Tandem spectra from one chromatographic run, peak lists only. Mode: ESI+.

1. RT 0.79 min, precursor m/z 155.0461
0-15%: 93.043,109.075,112.049,112.956,125.967,131.013,137.028,137.940,137.968,138.045,146.078,152.003
15-100%: 113.938,155.045

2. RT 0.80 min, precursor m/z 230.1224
0-15%: 116.044,118.063,166.102,167.105,185.115,185.145,194.096,197.065,200.052,212.110,215.076
15-100%: 86.066,184.113,230.121

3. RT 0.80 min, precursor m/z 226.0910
0-15%: 120.054,121.038,127.015,134.034,138.064,152.049,153.031,163.049,186.941,207.098,208.081,210.091
15-100%: 126.030,226.092

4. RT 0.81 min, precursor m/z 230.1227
0-15%: 87.069,116.044,118.058,167.105,185.116,185.144,194.099,200.053,212.113,215.077
15-100%: 86.066,166.102,184.114,230.123

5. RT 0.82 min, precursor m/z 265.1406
0-15%: 86.067,96.015,111.016,144.055,171.077,182.050,214.975,220.088,221.156,228.975,248.080,263.127
15-100%: 165.080,265.141

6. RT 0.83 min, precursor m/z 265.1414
0-15%: 86.067,117.042,124.041,150.069,152.049,163.062,164.035,212.998,220.090,233.100,244.059,248.079
15-100%: 165.081,265.141

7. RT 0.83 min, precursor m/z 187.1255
0-15%: 124.983,126.085,136.068,142.930,145.000,147.989,154.099,157.990,167.144
15-100%: 86.066,109.037,128.082,145.112,187.125

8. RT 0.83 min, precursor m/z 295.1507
0-15%: 81.005,84.052,103.026,117.036,197.077,217.272,237.104,249.108,275.122,277.104,279.119,286.121
15-100%: 293.138,295.154

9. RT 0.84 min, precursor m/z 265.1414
0-15%: 84.055,86.066,120.054,122.037,123.066,129.082,149.081,152.048,166.082,226.161,246.072,263.122
15-100%: 165.081,265.141

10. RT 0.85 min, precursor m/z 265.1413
0-15%: 120.056,123.066,164.060,165.026,166.081,181.063,189.084,223.080,229.116,234.110,247.047,247.098
15-100%: 165.081,265.140

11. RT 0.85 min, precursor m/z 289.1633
0-15%: 124.052,147.050,151.042,159.054,171.056,179.101,185.090,189.107,197.048,203.123,214.072,271.062,271.094
15-100%: 289.165

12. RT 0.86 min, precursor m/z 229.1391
0-15%: 117.049,130.058,164.089,182.108,185.120,194.099,211.039,212.108,215.076
15-100%: 86.066,116.045,166.102,184.114,229.140

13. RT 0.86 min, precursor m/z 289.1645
0-15%: 83.018,86.067,100.049,101.031,120.052,131.057,159.056,197.053,205.076,214.069,228.138,271.069,287.151
15-100%: 289.163

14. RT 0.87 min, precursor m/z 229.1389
0-15%: 84.049,117.049,130.063,182.110,185.118,194.097,210.110,215.077,227.088
15-100%: 86.066,116.045,166.102,184.114,229.140

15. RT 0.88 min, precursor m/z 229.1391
0-15%: 84.050,148.090,154.050,166.102,170.057,174.095,182.071,182.106,200.056,215.080
15-100%: 86.065,116.044,184.115,229.139

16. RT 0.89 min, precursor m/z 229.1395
0-15%: 114.039,117.046,132.079,166.101,182.110,185.118,211.039,214.062,215.076,216.075
15-100%: 86.066,116.044,184.113,229.139

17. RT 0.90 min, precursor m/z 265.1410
0-15%: 83.018,84.049,120.057,123.067,129.075,138.988,147.071,148.090,166.083,175.056,219.102,247.100
15-100%: 165.082,265.141

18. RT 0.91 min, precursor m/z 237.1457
0-15%: 101.034,121.046,140.024,142.025,149.034,177.052,182.035,187.991,192.079,230.107
15-100%: 137.084,192.050,197.049,237.146

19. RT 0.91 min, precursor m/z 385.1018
15-100%: 114.039,127.011,137.051,180.060,182.106,187.087,224.070,232.088,256.113,285.154,366.163,370.206,383.128,385.102

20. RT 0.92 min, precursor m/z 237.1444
0-15%: 84.051,114.028,134.037,147.090,164.049,190.024,190.081,191.054,192.034,202.062
15-100%: 101.032,137.083,142.026,237.144

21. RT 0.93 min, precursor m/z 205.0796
0-15%: 117.032,118.039,130.041,132.057,142.041,143.049,144.056,147.041,159.070,170.039,189.054,205.081
15-100%: 146.037,188.052

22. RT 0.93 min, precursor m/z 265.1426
0-15%: 86.066,101.031,120.055,123.065,132.055,137.070,147.072,166.082,198.063,220.067,221.050,246.067
15-100%: 165.081,265.141

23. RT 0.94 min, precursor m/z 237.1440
0-15%: 84.050,114.028,138.090,143.032,164.045,175.022,191.043,215.777,220.081
15-100%: 101.032,137.085,142.027,192.045,237.147

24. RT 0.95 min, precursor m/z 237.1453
0-15%: 86.066,101.032,120.053,161.083,166.068,170.023,175.066,192.049,221.074,235.092
15-100%: 114.029,137.083,142.027,237.146

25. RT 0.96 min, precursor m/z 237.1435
0-15%: 96.016,101.032,108.017,114.028,120.057,138.031,164.050,192.051,217.017,219.100
15-100%: 137.082,142.025,166.065,237.144

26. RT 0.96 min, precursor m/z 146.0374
0-15%: 79.024,98.956,117.033,121.992,123.991,129.121,144.059
15-100%: 105.977,118.039,146.036

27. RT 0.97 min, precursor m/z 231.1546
0-15%: 84.050,116.041,117.049,118.059,167.105,185.052,185.118,185.145,186.150
15-100%: 86.066,132.077,166.103,184.114,231.154

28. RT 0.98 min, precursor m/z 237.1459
0-15%: 83.019,135.069,138.087,150.074,164.048,167.069,178.030,192.050
15-100%: 101.031,120.055,137.083,142.026,166.066,237.145

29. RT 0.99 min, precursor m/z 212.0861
0-15%: 83.053,112.999,138.015,149.054,165.968,177.040,179.028,190.033
15-100%: 74.993,84.929,125.962,138.043,194.076,212.082

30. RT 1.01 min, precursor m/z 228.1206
0-15%: 87.069,93.045,166.102,186.938,209.082,211.133,213.091,218.011,219.017
15-100%: 86.066,116.045,182.109,184.113,228.119

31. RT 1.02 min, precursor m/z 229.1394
0-15%: 87.071,117.048,129.082,162.073,163.918,164.126,166.102,182.111,205.011,208.020
15-100%: 86.066,116.044,184.115,229.139

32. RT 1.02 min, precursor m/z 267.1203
0-15%: 84.017,160.058,167.073,221.113,265.092
15-100%: 120.054,121.057,124.047,126.035,152.051,166.068,249.111,265.134,267.123

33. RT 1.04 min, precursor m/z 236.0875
0-15%: 84.050,114.038,120.054,123.021,142.026,150.045,162.070,176.025,177.041,219.072
15-100%: 115.011,166.067,218.076,236.088

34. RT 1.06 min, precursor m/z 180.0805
0-15%: 102.980,123.012,125.020,126.061,127.058,129.080,132.006,134.075,142.036,148.013,156.004,165.986
15-100%: 124.024,180.080

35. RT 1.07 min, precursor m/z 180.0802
0-15%: 84.926,96.030,104.030,117.047,123.015,134.071,138.035,142.042,145.048,147.945,157.017,170.027
15-100%: 124.025,180.080

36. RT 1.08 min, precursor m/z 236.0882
0-15%: 86.068,120.054,123.022,151.000,151.046,163.046,166.066,180.994,190.077,200.064,219.077
15-100%: 150.044,218.076,236.088

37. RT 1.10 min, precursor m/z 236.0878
0-15%: 149.036,150.043,156.053,163.045,176.029,190.097,192.082,196.076,200.063,219.077,220.120,221.121
15-100%: 218.074,236.088

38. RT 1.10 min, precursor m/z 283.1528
0-15%: 126.047,140.048,147.067,158.075,175.100,183.093,190.073,191.067,196.103,219.027,220.081,224.094,253.021
15-100%: 283.153

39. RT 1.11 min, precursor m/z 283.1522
0-15%: 83.023,116.043,127.059,140.046,142.072,160.055,161.041,162.070,180.083,183.094,188.988,229.012,268.115
15-100%: 283.153

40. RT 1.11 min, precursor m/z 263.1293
0-15%: 129.032,132.078,133.008,134.073,151.979,189.023,203.091,228.083,242.114,245.086,245.108,261.131
15-100%: 86.065,150.038

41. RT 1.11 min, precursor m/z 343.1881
0-15%: 341.176
15-100%: 127.014,136.053,184.087,229.139,239.126,284.118,285.122,296.123,309.135,326.158,327.168,341.134,343.189

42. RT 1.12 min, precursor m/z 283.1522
0-15%: 83.031,104.026,126.044,128.049,139.015,139.039,158.079,165.086,176.086,225.110,264.154,267.116
15-100%: 183.094,283.154

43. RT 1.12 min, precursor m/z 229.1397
0-15%: 110.035,116.070,117.048,128.044,147.089,168.078,184.111,192.089,210.062,211.101
15-100%: 86.066,116.044,210.097,229.139

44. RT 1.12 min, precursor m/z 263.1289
0-15%: 104.970,114.039,120.038,130.980,131.059,142.017,181.932,208.117,243.104,245.078,245.124,247.049
15-100%: 86.066,150.035

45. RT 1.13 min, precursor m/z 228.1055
0-15%: 82.034,100.047,117.048,145.905,168.080,182.100,192.089,193.086,210.057,211.102
15-100%: 86.066,116.044,210.096,228.107

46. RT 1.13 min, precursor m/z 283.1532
0-15%: 83.028,97.033,162.072,165.080,177.076,179.018,179.163,183.094,210.094,257.130,264.115,267.061,281.186
15-100%: 283.152

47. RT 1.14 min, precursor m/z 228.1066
0-15%: 100.047,101.031,111.016,117.047,128.047,140.081,168.082,182.102,192.089,211.098
15-100%: 86.066,116.044,210.096,228.108

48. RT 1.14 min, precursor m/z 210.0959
0-15%: 84.053,96.016,100.047,105.044,139.017,141.047,144.991,150.041,151.017,162.032,180.109,186.026,192.085
15-100%: 210.094

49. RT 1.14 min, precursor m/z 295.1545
0-15%: 136.051,177.034
15-100%: 84.013,86.066,120.054,136.037,160.056,166.065,179.051,182.061,182.110,277.109,278.100,295.155

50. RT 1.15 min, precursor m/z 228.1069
0-15%: 100.047,101.031,117.047,128.046,140.083,164.087,168.081,182.097,192.082,211.098
15-100%: 86.066,116.044,210.095,228.107

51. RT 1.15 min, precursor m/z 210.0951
0-15%: 74.997,83.018,134.918,136.090,147.033,160.016,168.020,186.944,189.087,193.083,208.029
15-100%: 168.081,169.066,210.097

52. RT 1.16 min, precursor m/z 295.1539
0-15%: 87.069,177.086,206.072,234.063,249.151,276.115,293.095
15-100%: 86.066,120.054,182.064,182.109,277.109,293.132,295.152

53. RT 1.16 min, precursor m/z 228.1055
0-15%: 87.067,101.031,126.030,128.047,140.084,145.907,152.047,164.088,192.082,211.096
15-100%: 86.066,116.044,210.096,228.107

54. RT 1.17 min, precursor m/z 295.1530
0-15%: 84.014,87.073,114.039,136.037,166.040,182.111,231.100,278.120,293.137
15-100%: 86.066,120.057,182.060,277.105,295.154

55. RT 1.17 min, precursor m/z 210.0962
0-15%: 83.054,110.035,126.928,137.005,140.045,140.084,164.086,186.944,190.966,191.037,192.090,195.117,208.113
15-100%: 210.096

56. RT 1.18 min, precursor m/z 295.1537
0-15%: 84.050,101.031,147.025,166.068,177.082,182.060,182.113,195.090,277.106,279.075,293.135
15-100%: 86.067,120.055,295.153

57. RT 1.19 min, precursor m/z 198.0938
0-15%: 84.051,84.930,110.044,151.058,153.085,154.076,174.959,178.999,179.090,179.977,180.091,180.927
15-100%: 152.089,198.097

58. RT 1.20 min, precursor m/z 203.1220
0-15%: 120.054,133.082,155.986,163.021,164.052,166.993,179.033,185.110,188.047,190.003
15-100%: 86.064,132.077,157.113,203.120

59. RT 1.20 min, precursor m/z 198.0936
0-15%: 101.032,108.020,124.064,125.060,134.006,144.078,152.103,154.069,158.941,174.085,177.023,181.966
15-100%: 180.093,198.095

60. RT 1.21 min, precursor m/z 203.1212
0-15%: 84.051,85.055,130.060,133.081,135.918,158.112,170.036,185.115,188.049,191.004
15-100%: 86.066,132.077,157.117,203.121

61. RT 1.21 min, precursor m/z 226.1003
0-15%: 99.053,164.083
15-100%: 97.045,110.041,126.029,137.976,140.057,147.055,178.064,194.009,194.027,197.082,208.090,210.094

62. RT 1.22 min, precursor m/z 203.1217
0-15%: 96.061,106.965,120.055,128.025,133.080,154.037,158.095,180.026,182.042,185.110
15-100%: 86.065,132.077,157.113,203.122

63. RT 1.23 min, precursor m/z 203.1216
0-15%: 117.046,120.057,128.925,133.079,146.078,162.057,170.991,176.991,186.125,188.054
15-100%: 86.066,132.077,157.112,203.121

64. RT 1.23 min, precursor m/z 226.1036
0-15%: 108.962,127.032,135.018,135.929,141.080,194.035,197.028,209.176
15-100%: 101.031,126.035,166.074,180.095,190.070,208.091

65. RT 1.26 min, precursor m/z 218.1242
0-15%: 81.039,113.937,122.014,125.071,129.085,130.981,155.076,175.049,185.103
15-100%: 138.014,154.100,172.114,200.110,218.124

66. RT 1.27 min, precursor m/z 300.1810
0-15%: 116.043,169.075,183.133,229.022,238.867
15-100%: 86.065,134.034,141.081,170.082,174.066,202.065,229.137,298.168,300.184

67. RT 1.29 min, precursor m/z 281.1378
15-100%: 86.064,97.001,121.079,126.066,132.055,136.053,182.059,196.980,223.074,234.007,257.084,257.991,264.081,272.133

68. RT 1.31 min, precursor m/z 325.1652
0-15%: 86.066,87.027,139.019,159.024,168.088,197.081,210.093,213.109,236.077,318.871,323.112,323.168
15-100%: 225.109,325.164

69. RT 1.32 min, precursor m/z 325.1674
0-15%: 129.078,183.081,226.035,226.102,244.142,283.177,307.077,308.102,309.066,323.143,323.189
15-100%: 125.044,213.107,325.166

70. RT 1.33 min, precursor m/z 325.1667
0-15%: 165.061,165.081,193.025,203.045,225.106,226.105,249.070,250.064,308.100,317.082,323.143,323.197
15-100%: 125.046,325.164

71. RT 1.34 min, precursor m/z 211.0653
0-15%: 84.054,96.014,120.057,125.960,128.046,143.975,149.100,154.040,157.022,168.928,172.038,181.050,193.062
15-100%: 211.065

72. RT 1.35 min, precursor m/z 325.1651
0-15%: 116.992,181.116,186.049,210.023,213.108,251.064,308.178,323.133
15-100%: 125.046,148.985,190.089,225.110,274.065,325.165

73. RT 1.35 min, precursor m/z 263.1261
0-15%: 133.005,151.996,166.963,177.084,239.003
15-100%: 86.067,136.060,143.091,151.028,169.066,175.107,175.988,221.019,263.125

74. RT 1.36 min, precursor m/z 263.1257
0-15%: 120.059,136.051,150.038,151.038,160.048,166.064,200.095,215.128,231.033,248.018
15-100%: 86.066,231.055,246.079,263.127

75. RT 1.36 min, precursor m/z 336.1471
15-100%: 129.077,146.052,174.118,181.072,219.098,258.112,275.080,276.124,277.125,300.123,301.125,318.140,334.111,334.153

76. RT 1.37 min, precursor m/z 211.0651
0-15%: 84.929,95.922,96.014,125.961,126.045,143.974,154.041,158.060,186.106,186.943,191.098,194.061,207.048
15-100%: 211.067

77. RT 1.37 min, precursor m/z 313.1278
15-100%: 81.001,114.038,124.012,168.002,208.047,208.081,210.105,217.084,218.062,232.083,236.072,241.055,251.995,311.096

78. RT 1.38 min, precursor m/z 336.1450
0-15%: 148.063,200.101,244.064,248.122,277.127,316.122,318.135,319.133,334.106
15-100%: 246.109,258.111,276.124,300.125,336.148

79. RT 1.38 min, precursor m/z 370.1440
15-100%: 109.053,140.044,190.071,194.072,208.076,224.144,226.094,238.064,311.165,333.982,334.121,339.014,352.129,370.141

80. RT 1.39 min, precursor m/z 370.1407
15-100%: 122.069,148.016,180.062,185.014,187.088,194.079,197.982,208.081,211.098,226.090,240.084,261.116,296.109,368.178

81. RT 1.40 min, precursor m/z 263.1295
15-100%: 84.058,86.066,124.056,129.078,131.009,136.049,150.036,159.072,177.034,189.049,192.989,215.055,216.952,231.061

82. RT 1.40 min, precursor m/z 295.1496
0-15%: 101.044,136.048,140.077,166.059,207.045,252.126,283.015,293.144
15-100%: 86.066,114.028,120.055,182.060,250.085,295.149

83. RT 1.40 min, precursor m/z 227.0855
0-15%: 101.027,112.024,122.035,129.929,139.055,160.948,182.097,211.056,213.074
15-100%: 116.044,126.031,210.060,210.092,227.082

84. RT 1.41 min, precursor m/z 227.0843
0-15%: 130.065,140.050,159.962,204.003
15-100%: 86.067,116.045,126.029,135.919,181.125,184.985,186.934,204.953,209.075,210.060

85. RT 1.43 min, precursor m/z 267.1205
0-15%: 90.027,90.950,96.013,101.034,118.060,136.050,150.043,150.813,152.059,162.992,205.118,250.082
15-100%: 151.053,267.124

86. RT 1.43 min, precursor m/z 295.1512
0-15%: 135.026,137.052,153.071,173.121,186.111,224.140,236.038,239.137,293.137
15-100%: 86.067,136.057,166.070,182.057,295.153

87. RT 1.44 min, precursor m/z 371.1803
0-15%: 86.065,164.050,164.087,199.174,208.078,217.129,226.097,227.163,250.113,270.118,271.131,302.083,308.169
15-100%: 371.185

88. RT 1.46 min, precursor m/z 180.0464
0-15%: 88.005,104.974,106.008,111.945,123.016,139.936,146.038,149.949,154.980,156.010,163.016,173.005
15-100%: 105.007,180.046

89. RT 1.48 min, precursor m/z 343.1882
15-100%: 136.061,155.061,184.093,203.095,212.083,229.138,253.096,267.124,309.133,325.167,326.165,341.174,341.260,343.186

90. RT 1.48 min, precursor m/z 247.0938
0-15%: 87.028,130.045,144.057,174.071,192.059,202.070,203.063,213.052
15-100%: 102.012,132.055,156.060,157.059,230.067,247.094

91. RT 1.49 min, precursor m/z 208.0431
0-15%: 116.023,116.910,117.028,124.014,126.942,134.036,136.054,144.020,147.088,152.971,163.035,184.948
15-100%: 162.034,208.044

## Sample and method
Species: Homo sapiens
MS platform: maXis
Study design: Evaluation of a fecal sampling kit by LC-MS, comparing swab storage solutions of 95% versus 100% ethanol. Kit components (swabs, solutions) and solvents were run as blanks alongside human fecal swab samples.
Treatment: storage in 95% ethanol
Material: feces on swab
Dataset: 20200205 FecalKit LCMS Evaluation
MassIVE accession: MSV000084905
